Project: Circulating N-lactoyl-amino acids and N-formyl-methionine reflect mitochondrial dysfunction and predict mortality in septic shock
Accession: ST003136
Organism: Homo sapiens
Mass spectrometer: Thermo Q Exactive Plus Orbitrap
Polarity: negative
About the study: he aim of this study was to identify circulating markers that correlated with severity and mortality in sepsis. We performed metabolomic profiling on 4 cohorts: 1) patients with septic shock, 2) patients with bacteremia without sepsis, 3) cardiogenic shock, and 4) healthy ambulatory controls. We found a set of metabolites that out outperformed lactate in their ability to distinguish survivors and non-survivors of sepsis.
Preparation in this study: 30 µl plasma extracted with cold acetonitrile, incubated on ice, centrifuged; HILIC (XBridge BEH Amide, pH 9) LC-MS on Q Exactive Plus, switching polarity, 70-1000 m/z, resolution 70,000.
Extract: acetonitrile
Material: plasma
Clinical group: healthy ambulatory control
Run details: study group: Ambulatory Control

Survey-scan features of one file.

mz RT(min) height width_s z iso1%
356.175 3.04 6.0e4 16 - -
188.982 3.06 6.0e4 14 - -
235.009 3.06 5.5e4 9 - -
255.037 3.06 5.4e4 11 - -
313.079 3.06 5.0e4 20 - -
434.069 3.06 3.7e4 7 - -
124.002 3.08 1.9e5 72 - -
255.011 3.08 8.4e4 9 - -
102.010 3.08 3.9e4 68 - -
91.030 3.10 2.6e5 38 - -
200.033 3.10 1.7e5 6 - -
329.056 3.10 1.6e5 13 - -
262.621 3.10 7.2e4 15 - -
338.075 3.10 4.7e4 17 - -
208.985 3.12 6.0e5 17 1 7
236.010 3.12 2.9e5 5 - -
245.130 3.12 1.4e5 8 - -
248.166 3.12 1.4e5 7 - -
112.052 3.12 9.3e4 5 - -
238.007 3.12 9.2e4 5 - -
84.029 3.12 4.8e4 50 - -
136.035 3.14 4.1e5 5 - -
239.010 3.14 1.6e5 5 - -
119.947 3.14 1.3e5 6 - -
73.030 3.16 5.4e5 20 - -
422.121 3.16 2.6e5 5 - -
395.096 3.16 2.2e5 7 - -
303.083 3.16 1.3e5 9 - -
135.026 3.16 5.1e4 5 - -
142.066 3.18 7.8e5 11 - -
151.021 3.18 5.6e5 7 - -
328.994 3.18 3.2e5 13 - -
252.946 3.18 3.2e5 7 - -
269.151 3.18 2.4e5 7 - -
425.121 3.18 1.8e5 6 - -
407.280 3.18 1.7e5 15 - -
246.044 3.18 1.7e5 9 - -
283.103 3.18 1.2e5 7 - -
168.858 3.18 1.1e5 11 - -
279.190 3.18 1.0e5 8 - -
304.897 3.18 9.1e4 6 - -
320.066 3.18 7.6e4 12 - -
250.949 3.20 5.2e5 7 - -
281.106 3.20 3.6e5 7 - -
110.899 3.20 3.3e5 18 - -
92.026 3.20 3.0e5 9 - -
306.058 3.20 2.5e5 8 - -
144.046 3.20 2.5e5 9 - -
136.028 3.20 2.5e5 8 - -
220.065 3.20 2.1e5 7 - -
201.027 3.20 1.3e5 8 - -
192.990 3.20 1.3e5 9 - -
222.033 3.20 1.2e5 7 - -
137.892 3.20 1.1e5 16 - -
159.030 3.20 1.0e5 26 - -
567.318 3.20 1.0e5 12 - -
134.047 3.20 9.9e4 25 - -
211.098 3.20 9.5e4 8 - -
77.039 3.20 8.9e4 6 - -
168.034 3.20 8.4e4 9 - -
281.115 3.20 7.6e4 5 - -
581.241 3.20 7.0e4 13 - -
227.104 3.20 7.0e4 13 - -
567.118 3.20 6.6e4 9 - -
162.023 3.20 6.4e4 12 - -
194.906 3.20 5.7e4 15 - -
202.072 3.20 5.0e4 9 - -
638.332 3.20 4.9e4 14 - -
292.916 3.20 4.8e4 6 - -
514.302 3.20 4.7e4 6 - -
82.030 3.20 4.6e4 14 - -
280.037 3.22 4.5e5 8 - -
154.881 3.22 3.6e5 11 - -
135.895 3.22 3.0e5 17 - -
161.009 3.22 2.3e5 14 - -
204.030 3.22 1.9e5 12 - -
215.015 3.22 1.9e5 14 - -
281.020 3.22 1.7e5 7 - -
150.966 3.22 1.7e5 8 - -
286.772 3.22 1.7e5 10 - -
148.040 3.22 1.5e5 14 - -
282.033 3.22 1.3e5 8 - -
112.047 3.22 1.2e5 7 - -
122.976 3.22 1.1e5 14 - -
224.819 3.22 9.8e4 9 - -
503.323 3.22 8.8e4 7 - -
152.035 3.22 8.4e4 8 - -
169.834 3.22 7.4e4 13 - -
302.899 3.22 7.0e4 6 - -
266.923 3.22 6.6e4 6 - -
221.030 3.22 6.4e4 11 - -
293.997 3.22 5.6e4 8 - -
94.030 3.22 5.4e4 24 - -
70.261 3.22 4.6e4 5 - -
197.068 3.24 8.6e5 12 1 12
136.892 3.24 7.6e5 16 - -
98.967 3.24 3.4e5 12 - -
270.798 3.24 3.3e5 10 - -
179.048 3.24 3.3e5 8 - -
208.845 3.24 2.8e5 11 - -
294.994 3.24 2.6e5 8 - -
284.775 3.24 2.5e5 10 - -
110.025 3.24 2.4e5 9 - -
299.050 3.24 2.3e5 7 2 20
212.840 3.24 2.0e5 9 - -
187.025 3.24 1.9e5 12 - -
151.089 3.24 1.8e5 8 - -
311.050 3.24 1.8e5 9 2 32
186.041 3.24 1.7e5 8 - -
484.284 3.24 1.7e5 9 - -
170.997 3.24 1.6e5 8 - -
257.078 3.24 1.6e5 8 - -
151.040 3.24 1.5e5 30 - -
282.778 3.24 1.4e5 10 - -
186.077 3.24 1.2e5 12 - -
259.040 3.24 1.0e5 11 - -
166.861 3.24 1.0e5 11 - -
236.057 3.24 1.0e5 10 - -
209.032 3.24 9.4e4 11 - -
329.153 3.24 8.7e4 11 - -
300.068 3.24 8.5e4 13 - -
147.030 3.24 8.2e4 10 - -
261.008 3.24 8.0e4 10 - -
398.105 3.24 7.6e4 15 - -
245.140 3.24 7.0e4 13 - -
135.971 3.24 6.6e4 67 - -
298.061 3.24 6.6e4 8 - -
130.087 3.24 5.6e4 15 - -
142.014 3.24 5.4e4 12 - -
407.171 3.24 5.3e4 12 - -
303.050 3.24 5.3e4 9 - -
447.093 3.24 5.2e4 9 - -
365.137 3.24 4.8e4 9 - -
425.182 3.24 4.8e4 10 - -
327.145 3.24 4.7e4 13 - -
501.227 3.24 4.6e4 6 - -
233.025 3.24 4.4e4 8 - -
497.276 3.24 4.4e4 6 - -
294.180 3.24 4.0e4 7 - -
96.970 3.26 8.8e5 12 - -
188.093 3.26 8.7e5 14 1 9
217.027 3.26 6.2e5 9 1 9
268.801 3.26 5.9e5 9 - -
213.017 3.26 5.8e5 13 - -
108.902 3.26 5.2e5 15 - -
193.062 3.26 3.7e5 9 - -
210.842 3.26 3.5e5 10 - -
266.804 3.26 3.5e5 9 - -
488.193 3.26 3.1e5 11 1 28
175.025 3.26 2.7e5 13 - -
265.061 3.26 2.6e5 12 - -
219.037 3.26 2.2e5 9 - -
181.042 3.26 1.8e5 9 - -
272.796 3.26 1.5e5 9 - -
132.900 3.26 1.4e5 15 - -
328.757 3.26 1.4e5 9 - -
226.816 3.26 1.3e5 9 - -
181.058 3.26 1.3e5 9 - -
307.067 3.26 1.2e5 12 - -
207.087 3.26 1.1e5 12 - -
198.077 3.26 1.1e5 9 - -
200.057 3.26 1.1e5 9 - -
324.763 3.26 1.1e5 7 - -
402.213 3.26 1.0e5 11 - -
342.734 3.26 1.0e5 9 - -
279.064 3.26 9.3e4 7 - -
140.035 3.26 9.0e4 8 - -
344.731 3.26 8.7e4 10 - -
182.032 3.26 8.6e4 13 - -
387.166 3.26 8.5e4 9 - -
145.014 3.26 8.4e4 12 - -
222.077 3.26 8.3e4 11 - -
167.108 3.26 8.3e4 12 - -
411.203 3.26 7.8e4 14 - -
209.934 3.26 7.5e4 13 - -
313.120 3.26 7.5e4 12 - -
386.716 3.26 7.4e4 7 - -
433.236 3.26 7.4e4 14 - -
383.013 3.26 7.1e4 8 - -
277.096 3.26 6.7e4 12 - -
342.078 3.26 6.3e4 12 - -
123.902 3.26 6.2e4 15 - -
384.718 3.26 6.1e4 9 - -
166.835 3.26 5.5e4 12 - -
358.151 3.26 5.0e4 9 - -
329.997 3.26 4.6e4 14 - -
300.039 3.26 4.3e4 9 - -
255.135 3.28 8.5e5 14 1 14
263.064 3.28 7.9e5 12 - -
443.257 3.28 3.4e5 17 1 34
113.049 3.28 2.6e5 9 - -
257.044 3.28 2.4e5 12 - -
343.995 3.28 2.2e5 15 - -
147.066 3.28 2.0e5 11 - -
326.760 3.28 1.8e5 9 - -
411.090 3.28 1.3e5 12 - -
371.105 3.28 1.3e5 15 - -
208.062 3.28 1.2e5 12 - -
261.088 3.28 1.1e5 8 - -
77.040 3.28 1.1e5 5 - -
258.992 3.28 1.0e5 13 - -
301.052 3.28 8.3e4 12 - -
132.046 3.28 7.8e4 9 - -
211.061 3.28 7.3e4 8 - -
167.837 3.28 6.8e4 13 - -
297.062 3.28 6.7e4 6 - -
216.124 3.28 6.3e4 13 - -
262.060 3.28 6.3e4 11 - -
288.770 3.28 6.1e4 9 - -
291.075 3.28 5.7e4 8 - -
240.028 3.28 5.4e4 8 - -
442.142 3.28 5.3e4 12 - -
330.754 3.28 5.1e4 8 - -
241.031 3.28 4.4e4 5 - -
495.296 3.28 4.0e4 12 - -
393.156 3.28 3.9e4 12 - -
190.055 3.30 4.7e5 13 1 13
195.103 3.30 3.6e5 11 - -
329.161 3.30 1.7e5 12 - -
112.048 3.30 1.7e5 8 - -
158.939 3.30 1.6e5 13 - -
284.065 3.30 1.6e5 8 - -
167.021 3.30 1.5e5 13 - -
162.843 3.30 1.3e5 15 - -
231.028 3.30 1.2e5 11 - -
149.025 3.30 1.1e5 8 - -
291.084 3.30 1.0e5 9 - -
271.041 3.30 9.6e4 12 - -
197.046 3.30 9.3e4 17 - -
112.090 3.30 9.2e4 11 - -
119.050 3.30 9.0e4 11 - -
292.071 3.30 8.7e4 8 - -
173.057 3.30 8.3e4 14 - -
200.986 3.30 8.0e4 13 - -
112.057 3.30 7.5e4 8 - -
175.001 3.30 7.1e4 9 - -
225.008 3.30 7.1e4 13 - -
257.151 3.30 6.1e4 9 - -
363.075 3.30 5.1e4 9 - -
172.098 3.32 4.9e5 9 - -
249.088 3.32 4.5e5 14 1 21
163.040 3.32 4.5e5 12 1 10
135.045 3.32 4.4e5 11 - -
315.042 3.32 3.8e5 17 - -
220.971 3.32 3.7e5 15 - -
200.035 3.32 2.6e5 7 - -
465.249 3.32 2.0e5 14 1 31
293.176 3.32 1.8e5 15 - -
222.968 3.32 1.5e5 14 - -
313.066 3.32 1.3e5 11 - -
166.984 3.32 1.1e5 15 - -
167.002 3.32 1.1e5 19 - -
134.038 3.32 1.0e5 8 - -
275.036 3.32 1.0e5 13 - -
515.286 3.32 9.0e4 7 - -
201.035 3.32 8.2e4 5 - -
428.157 3.32 8.0e4 13 - -
386.065 3.32 7.9e4 14 - -
347.038 3.32 7.8e4 9 - -
256.115 3.32 7.2e4 5 - -
311.912 3.32 6.9e4 8 - -
373.102 3.32 6.0e4 12 - -
134.897 3.32 5.8e4 17 - -
202.961 3.32 5.6e4 7 - -
489.177 3.32 5.6e4 11 - -
112.896 3.32 5.5e4 13 - -
221.053 3.32 5.2e4 7 - -
321.001 3.32 4.7e4 8 - -
387.043 3.32 4.1e4 5 - -
122.033 3.32 4.0e4 10 - -
166.018 3.34 6.8e5 12 - -
208.935 3.34 6.2e5 15 - -
330.919 3.34 4.8e5 13 1 23
252.942 3.34 4.6e5 23 - -
528.264 3.34 3.5e5 11 - -
210.932 3.34 2.5e5 13 - -
312.909 3.34 2.1e5 17 1 26
276.978 3.34 2.1e5 14 - -
181.043 3.34 1.6e5 12 - -
234.931 3.34 1.4e5 23 - -
220.061 3.34 1.4e5 9 - -
329.923 3.34 1.1e5 12 - -
251.945 3.34 1.1e5 23 - -
277.090 3.34 9.9e4 8 - -
202.032 3.34 8.4e4 7 - -
439.161 3.34 6.2e4 15 - -
250.982 3.34 5.8e4 13 - -
178.034 3.34 4.7e4 17 - -
275.982 3.34 4.3e4 12 - -
197.808 3.36 1.6e5 14 - -
278.975 3.36 8.1e4 12 - -
253.942 3.36 7.6e4 25 - -
106.041 3.36 4.4e4 10 - -
346.093 3.38 1.1e5 8 - -
257.925 3.38 6.1e4 21 - -
286.912 3.38 4.5e4 14 - -
258.921 3.40 2.7e5 22 - -
276.932 3.40 1.1e5 22 - -
310.116 3.40 1.0e5 7 - -
162.042 3.40 9.7e4 11 - -
509.276 3.40 9.4e4 16 1 35
253.020 3.40 8.9e4 12 - -
172.958 3.40 6.3e4 22 - -
236.928 3.40 4.4e4 21 - -
367.055 3.40 4.4e4 9 - -
245.078 3.42 3.0e5 9 1 11
185.022 3.42 2.5e5 15 - -
187.019 3.42 8.9e4 14 - -
638.331 3.42 5.5e4 10 - -
259.921 3.42 5.0e4 20 - -
385.029 3.42 4.4e4 7 - -
114.031 3.46 3.1e5 9 - -
193.014 3.46 2.2e5 9 - -
97.005 3.46 1.9e5 9 - -
195.011 3.46 6.8e4 9 - -
158.034 3.46 5.3e4 9 - -
305.055 3.48 4.1e5 10 - -
307.052 3.48 1.2e5 10 - -
293.055 3.50 2.8e5 9 1 10
257.078 3.50 2.5e5 9 1 12
195.811 3.50 1.5e5 5 - -
199.805 3.50 8.9e4 5 - -
137.036 3.50 8.8e4 28 - -
232.925 3.50 5.3e4 19 - -
248.024 3.50 3.7e4 10 - -
619.290 3.52 6.5e5 6 1 32
621.306 3.52 1.2e5 6 1 28
599.322 3.52 1.2e5 6 - -
356.176 3.52 1.1e5 6 - -
217.062 3.52 7.0e4 17 - -
597.306 3.54 3.4e5 6 1 30
306.058 3.54 1.1e5 9 - -
595.289 3.56 8.8e5 6 1 31
215.015 3.56 2.3e5 9 - -
197.958 3.56 2.0e5 23 - -
199.954 3.56 1.1e5 26 - -
217.012 3.56 8.9e4 9 - -
332.077 3.56 6.6e4 9 - -
176.039 3.58 7.0e5 11 - -
144.970 3.58 1.0e5 27 - -
515.286 3.58 1.0e5 6 - -
283.557 3.58 8.7e4 6 - -
571.290 3.58 5.9e4 6 - -
567.118 3.58 5.5e4 6 - -
336.136 3.58 4.0e4 9 - -
243.135 3.60 4.3e5 6 1 12
569.274 3.60 2.9e5 6 1 25
262.621 3.60 2.6e5 7 - -
299.050 3.60 2.0e5 6 2 35
298.061 3.60 1.3e5 5 2 29
526.248 3.60 9.8e4 7 - -
180.053 3.60 7.2e4 7 - -
200.951 3.60 6.2e4 22 - -
240.088 3.60 4.4e4 6 - -
117.019 3.63 5.2e5 9 1 9
252.088 3.63 4.4e5 6 1 13
467.265 3.63 1.1e5 5 - -
836.009 3.63 4.6e4 14 - -
280.236 3.63 4.4e4 17 - -
313.066 3.65 7.2e5 6 2 24
350.088 3.65 4.1e5 6 1 19
277.074 3.65 2.7e5 6 2 20
151.007 3.65 2.4e5 7 - -
427.197 3.65 1.7e5 6 - -
611.380 3.65 1.7e5 10 1 37
627.139 3.65 1.3e5 5 - -
167.035 3.65 1.3e5 12 - -
288.779 3.65 1.2e5 15 - -
99.926 3.65 7.5e4 26 - -
303.012 3.65 6.0e4 22 - -
138.988 3.65 4.9e4 15 - -
140.976 3.67 3.8e5 25 - -
87.973 3.67 2.9e5 27 - -
139.985 3.67 2.4e5 10 - -
127.051 3.67 2.4e5 7 - -
195.976 3.67 1.7e5 26 - -
151.019 3.67 1.2e5 11 - -
125.946 3.67 1.0e5 20 - -
197.973 3.67 9.3e4 22 - -
242.997 3.67 8.6e4 6 - -
295.130 3.67 7.4e4 5 - -
185.082 3.67 6.4e4 20 - -
171.066 3.67 6.4e4 18 - -
106.923 3.67 5.2e4 26 - -
146.028 3.67 3.8e4 7 - -
129.056 3.69 7.9e5 30 1 6
117.019 3.69 7.4e5 5 1 6
299.081 3.69 7.3e5 7 1 13
70.946 3.69 6.2e5 25 - -
72.943 3.69 5.7e5 26 - -
116.035 3.69 5.3e5 13 1 14
128.035 3.69 5.1e5 11 - -
145.051 3.69 3.8e5 11 - -
142.973 3.69 3.3e5 27 - -
196.029 3.69 3.3e5 6 - -
264.101 3.69 2.7e5 6 - -
173.082 3.69 2.4e5 10 - -
105.019 3.69 2.4e5 12 - -
159.066 3.69 2.3e5 11 - -
119.045 3.69 2.3e5 12 - -
